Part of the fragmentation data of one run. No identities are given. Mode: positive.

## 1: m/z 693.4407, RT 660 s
216.9240;4 226.9549;10 586.5219;3 648.1142;83 648.4496;100 648.7834;63 649.1182;28 649.4542;7 667.4670;3 667.8019;5 690.5784;4 691.4694;39 691.5604;4 691.8040;50

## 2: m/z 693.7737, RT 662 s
158.9657;4 216.9271;8 226.9550;10 648.1146;100 648.3549;4 648.4507;99 648.7828;66 649.1190;29 649.4535;9 649.7924;3 667.4594;4 667.8004;13 668.1307;5 691.4697;47 691.8038;58 692.1388;37

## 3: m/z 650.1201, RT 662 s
648.1146;94 648.4493;100

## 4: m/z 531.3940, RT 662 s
90.9772;10 158.9663;16 226.9531;11 264.2691;2 529.2973;2 529.4200;4 531.3934;100

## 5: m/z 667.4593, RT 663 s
226.9532;3 648.1140;100 648.4484;91 648.7837;56 649.1168;18 649.4521;7 664.4763;4 667.4611;30

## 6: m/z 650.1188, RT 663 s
648.1139;93 648.4484;100

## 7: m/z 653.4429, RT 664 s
90.9757;8 129.9864;6 158.9647;8 216.9206;4 226.9545;22 243.9447;7 315.1554;5 317.1738;16 318.1753;6 337.1101;17 338.1174;6 369.2373;4 586.5241;32 587.5283;13 588.5377;5 623.1074;4 629.1078;6 648.4513;9 648.7831;9 649.1237;15 649.4517;25 649.7886;100 650.1194;73 650.4583;28 650.7944;5 651.4635;30 651.4938;30 653.4437;51

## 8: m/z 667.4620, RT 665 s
226.9518;8 648.1149;94 648.4498;97 648.7827;47 649.1187;19 649.4492;5 664.4724;4 665.4745;3 667.4620;100

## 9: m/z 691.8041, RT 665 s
90.9797;3 158.9656;8 216.9235;15 218.9242;4 226.9545;24 265.9614;8 287.1468;5 352.9048;6 362.9335;3 445.7871;3 648.1149;76 648.4491;70 648.7854;43 649.1177;19 649.4529;7 666.7985;4 667.4628;72 667.7955;100 668.1292;43 668.4629;26 668.7974;13 672.1174;4 689.4953;10 689.5383;8 689.8660;3 691.8042;77

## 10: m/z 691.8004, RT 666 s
158.9655;6 216.9228;7 218.9223;5 226.9542;21 265.9667;4 352.9054;4 362.9363;3 648.1122;27 648.4513;39 648.7842;18 649.1141;12 649.4526;4 666.7854;5 667.1198;3 667.4601;99 667.6460;4 667.7980;100 668.0607;6 668.1303;57 668.4651;22 668.7953;8 688.5040;4 689.4706;4 689.5251;7 691.8023;39

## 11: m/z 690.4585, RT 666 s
90.9770;3 158.9643;4 216.9246;6 226.9543;18 265.9645;4 352.9013;5 648.1128;24 648.4464;28 648.7857;17 649.1107;5 649.4744;4 666.7865;4 667.4612;79 667.7951;100 668.0319;3 668.1326;64 668.4609;26 668.7974;5 687.4835;6 687.5618;4 688.4907;5

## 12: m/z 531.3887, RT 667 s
90.9784;13 129.9889;3 158.9657;13 226.9541;11 261.1122;2 529.3273;5 529.3767;3 531.3914;100

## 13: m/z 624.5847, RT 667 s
319.3139;4 477.9926;4 540.0101;9 558.0208;3 622.0338;100 622.4282;4 622.5719;5 622.6799;4 623.0363;19 624.5870;13

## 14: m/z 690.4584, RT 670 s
226.9531;4 667.4617;81 667.7956;100 668.1302;63 668.4655;32 668.8005;11

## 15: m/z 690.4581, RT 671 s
667.4621;88 667.7962;100 668.1297;66 668.4666;30 668.7992;12

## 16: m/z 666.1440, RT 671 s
226.9524;35 351.2270;24 380.2491;24 389.2537;41 409.2708;40 409.7716;23 438.2944;40 438.7943;22 447.2966;43 467.3151;34 467.8146;34 496.3362;25 496.8386;23 505.3400;31 525.3574;20 525.8603;20 554.3729;20 563.3803;36 621.4218;34 648.1146;48 648.4503;21 663.4668;100 664.4714;53

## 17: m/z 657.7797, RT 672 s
117.0918;21 175.1347;10 186.1257;9 313.2017;12 331.2087;11 351.2297;18 351.7288;9 371.2465;14 380.2504;30 380.7495;11 389.2549;28 409.2708;37 409.7727;18 429.2874;11 438.2903;33 438.7909;19 447.3001;22 467.3118;31 467.8159;16 496.3361;22 496.8393;17 505.3406;18 525.3563;23 554.3740;16 583.3953;10 654.5414;13 655.5448;10 657.7797;100

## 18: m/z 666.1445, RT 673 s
117.0914;38 226.9535;35 380.2525;43 389.2554;61 409.2707;45 409.7725;28 438.2914;72 438.7939;34 447.2963;87 467.3123;58 496.3363;47 505.3386;49 525.3583;46 554.3774;38 563.3809;33 621.4203;66 648.1176;39 663.4701;100 664.4741;70

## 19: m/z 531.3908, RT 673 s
90.9765;6 129.9890;4 158.9663;11 226.9553;6 529.3210;4 529.3778;4 529.4562;2 531.3906;100

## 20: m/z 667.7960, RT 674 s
667.1229;1 667.2748;1 667.4613;88 667.7960;100 668.1304;67

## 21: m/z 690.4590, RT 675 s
667.4621;92 667.7964;100 668.1314;66 668.4655;33 668.7979;11 669.1372;4

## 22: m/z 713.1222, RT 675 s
581.4578;4 667.4605;100 667.7953;100 668.1298;58 668.4648;25 668.7956;8 669.1292;5 710.4841;4 710.8169;35 711.1505;34 711.4864;31 711.5629;5

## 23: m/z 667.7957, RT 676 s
667.1322;1 667.4611;89 667.7957;100 668.1304;67

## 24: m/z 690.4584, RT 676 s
667.4615;86 667.7966;100 668.1306;67 668.4651;31 668.7996;12 669.1319;4

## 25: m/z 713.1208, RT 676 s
667.4609;95 667.7971;100 668.0613;3 668.1318;72 668.4671;29 668.7986;11 687.4838;3 710.4992;4 710.7010;4 710.8146;39 711.1526;43 711.4896;33 711.5736;6

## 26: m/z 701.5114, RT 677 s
158.9645;5 226.9552;23 294.9393;2 327.2374;2 362.9336;2 419.2551;23 420.2610;5 633.4738;2 667.4653;22 667.7977;20 668.1319;14 668.4661;7 677.1284;2 681.2334;2 698.4637;3 698.5601;6 698.8028;3 699.1416;4 699.2247;2 699.5101;3 699.5822;4 699.9695;3 701.5168;100

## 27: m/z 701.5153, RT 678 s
158.9677;10 226.9528;29 227.9612;2 327.2310;2 362.9278;3 401.2512;2 419.2531;21 420.2582;5 421.2628;2 430.9158;3 631.4628;4 633.4793;3 661.4613;2 667.4601;31 667.7979;20 668.1308;17 668.4646;12 676.7808;3 677.1453;3 677.4715;3 698.5631;6 698.8122;3 699.4776;6 699.5107;6 699.5808;3 701.5150;100

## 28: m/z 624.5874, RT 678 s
319.3115;5 477.9924;4 540.0096;11 558.0205;4 622.0330;100 622.5746;3 623.0368;17 624.5877;19

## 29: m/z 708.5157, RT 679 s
439.2074;6 495.2703;63 496.2703;17 551.3333;92 552.3370;36 607.3960;98 608.4027;45 609.3980;8 637.5190;4 663.4595;100 664.4625;49 665.4646;13 667.4612;56 667.7943;57 668.1303;34 668.4648;11 686.8112;9 687.1460;13 687.4741;7 705.4279;5 705.4824;4 705.5685;9 705.9299;4 706.4881;16 706.5724;6 706.7378;13 706.9845;14 708.5052;12

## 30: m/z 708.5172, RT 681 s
439.2066;9 495.2697;66 496.2743;20 497.2784;5 551.3336;100 552.3371;33 553.3392;6 607.3953;99 608.3987;41 609.4032;9 663.4586;92 664.4640;38 665.4680;5 667.4627;37 667.7952;33 668.1290;17 668.4699;6 686.8135;15 687.1432;16 687.4767;8 687.8068;5 705.4301;5 705.5675;8 706.4910;11 706.5785;4 706.7346;10 706.9828;8 708.5087;6

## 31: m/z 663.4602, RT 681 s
117.0918;31 186.1256;24 351.2281;28 371.2418;23 380.2511;47 380.7513;28 389.2545;55 409.2706;74 409.7727;42 438.2919;78 438.7931;39 439.2046;25 447.2963;62 467.3134;69 467.8160;29 495.2704;100 496.2768;35 496.3348;51 496.8334;22 505.3395;38 525.3525;34 525.8559;22 551.3330;74 552.3386;34 563.3820;33 607.3953;46 621.4224;35 663.4675;66

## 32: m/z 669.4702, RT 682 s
667.4604;88 667.7951;100

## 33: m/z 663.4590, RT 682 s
313.2008;16 351.2291;16 371.2429;18 380.2493;29 380.7509;15 389.2549;41 409.2721;54 409.7723;20 438.2910;46 438.7950;23 439.2071;26 447.2952;41 467.3122;39 467.8167;26 495.2673;100 496.2731;30 496.3346;30 496.8365;18 505.3386;26 525.3549;29 551.3328;72 552.3319;27 554.3763;20 563.3814;20 607.3973;38 608.3989;15 621.4265;24 663.4667;54

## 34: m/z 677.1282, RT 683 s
129.9897;7 158.9642;6 226.9546;12 265.9638;11 325.2147;26 327.2315;15 328.2366;4 380.2500;4 409.2666;5 438.2899;4 438.7947;4 439.2049;4 447.2909;5 467.3136;4 495.2701;28 496.3391;7 551.3328;31 552.3398;7 607.3983;26 607.4739;43 608.4068;10 608.4700;12 609.4829;5 661.7985;6 663.4606;22 664.4647;9 673.4641;4 677.1259;100

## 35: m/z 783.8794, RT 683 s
124.0890;2 129.9881;2 226.9531;5 379.9189;1 525.8588;2 667.4598;6 667.7961;7 668.1268;5 668.4613;3 701.5176;4 764.1949;4 764.5302;3 764.8662;4 765.0097;2 765.2818;2 765.5206;2 780.2122;2 780.5402;3 780.7795;2 781.6286;2 783.8796;100

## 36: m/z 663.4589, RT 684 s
175.1349;24 186.1267;25 313.2016;25 331.2109;27 351.2280;25 371.2450;28 380.2492;48 389.2562;57 409.2681;68 409.7751;33 438.2918;67 438.7971;34 447.2955;73 467.3128;72 467.8141;45 495.2705;60 496.2711;32 496.3342;46 496.8377;33 505.3363;42 525.3531;38 525.8575;26 551.3295;48 554.3796;39 607.3950;37 621.4229;44 661.5440;40 663.4656;100

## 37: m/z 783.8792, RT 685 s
124.0887;1 226.9527;5 265.9656;3 409.2726;2 438.2847;2 467.3098;2 496.3300;1 525.3481;1 607.4833;1 667.4614;1 668.1339;2 668.4629;1 764.1982;2 764.8611;2 765.0226;1 765.2947;2 765.5213;2 766.0356;1 780.2046;2 780.5300;2 781.5891;2 781.6307;2 783.8792;100

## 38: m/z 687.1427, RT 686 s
667.4622;15 667.7958;16 668.1281;8 668.4657;3 685.4408;43 687.1432;100

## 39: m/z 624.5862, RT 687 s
319.3134;5 477.9909;4 540.0090;11 558.0188;3 622.0323;100 623.0360;16 624.5859;22

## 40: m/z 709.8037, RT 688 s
495.2674;4 551.3328;6 607.3969;5 608.3986;3 663.4560;6 667.4678;4 667.7972;4 686.8068;83 687.1422;100 687.4769;69 687.8103;29 688.1450;10 688.4745;3 706.7418;3 706.9855;5 707.2394;3 707.4983;11

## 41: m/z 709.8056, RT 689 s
686.8077;90 687.1423;100 687.4760;71 687.8124;32 688.1441;13 688.4789;4 706.7338;4 706.9857;4 707.4943;6

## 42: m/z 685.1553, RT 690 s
186.1265;31 380.2515;44 389.2518;45 409.2717;71 438.2868;78 447.2961;69 467.3116;60 467.8137;35 496.3331;51 496.8336;44 505.3389;43 525.3571;31 554.3826;32 563.3793;41 621.4226;32 667.4609;100 667.7941;74 679.4611;45 682.2012;35 682.2741;30

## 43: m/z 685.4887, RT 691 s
117.0923;47 380.2506;57 389.2532;88 409.2723;64 438.2963;66 438.7918;53 447.2932;96 467.3145;73 467.8173;47 496.3337;78 505.3356;51 525.3544;49 563.3819;50 621.4202;68 667.4614;100 667.7999;61 668.1191;43 679.4603;77 683.4158;43

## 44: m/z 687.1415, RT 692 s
686.4606;1 686.8072;90 687.1417;100 687.3434;1 687.4762;68

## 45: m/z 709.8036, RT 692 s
686.8073;90 687.1415;100 687.4755;62 687.8101;33 688.1458;13 688.4811;4

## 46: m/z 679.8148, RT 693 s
117.0917;34 175.1349;28 186.1249;20 342.2220;23 351.2247;31 371.2421;25 380.2484;46 380.7484;24 389.2545;60 409.2696;84 409.7728;45 438.2921;100 438.7916;44 447.2959;58 467.3130;91 467.8174;33 468.3171;20 496.3328;68 496.8378;39 505.3359;35 525.3539;50 525.8548;23 554.3755;29 554.8781;22 583.3995;22 676.7938;45 677.1323;35 677.4644;37

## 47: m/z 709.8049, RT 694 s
686.8073;88 687.1420;100 687.4760;68 687.8104;32 688.1444;11 688.4803;4

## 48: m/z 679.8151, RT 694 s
117.0925;35 175.1330;21 186.1254;30 313.2002;32 322.2033;23 351.2271;31 371.2415;30 380.2475;70 380.7529;31 389.2542;44 409.2692;100 409.7718;48 438.2909;97 438.7962;51 447.2967;76 467.3125;95 467.8131;46 468.3135;21 496.3355;69 496.8359;41 505.3361;39 525.3571;44 525.8560;23 554.3755;29 563.3790;23 583.3979;22 621.4199;20 677.1276;20

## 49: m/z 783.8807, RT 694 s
117.0924;1 226.9513;3 265.9624;2 496.3388;1 525.3478;1 583.3997;1 612.4192;1 621.4164;1 680.4599;1 686.8063;2 687.1427;2 687.4802;2 687.8201;1 754.0141;1 765.2772;2 765.5338;1 765.7704;1 766.0234;1 780.2771;1 780.5216;3 781.0414;1 781.5380;1 781.6056;1 781.8361;1 783.8789;100

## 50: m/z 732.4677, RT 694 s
158.9664;4 226.9533;15 265.9648;3 686.8079;95 687.1431;100 687.4741;61 687.8129;34 688.1472;15 688.4817;5 730.1627;28 730.4978;31 730.8324;22

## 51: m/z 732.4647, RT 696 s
158.9644;4 226.9538;11 686.8085;85 687.1418;100 687.4766;65 687.8108;30 688.1447;15 730.1617;25 730.4967;28 730.8311;23

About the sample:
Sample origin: Homo sapiens
MS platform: impact
Method: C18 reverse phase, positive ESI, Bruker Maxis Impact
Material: feces
Clinical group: type 1 diabetes
Extract: methanol-water (1:1)
Dataset: SEED Grants - - Fecal
Keywords: GNPS, SEED Grants, Metabolomics, Fecal
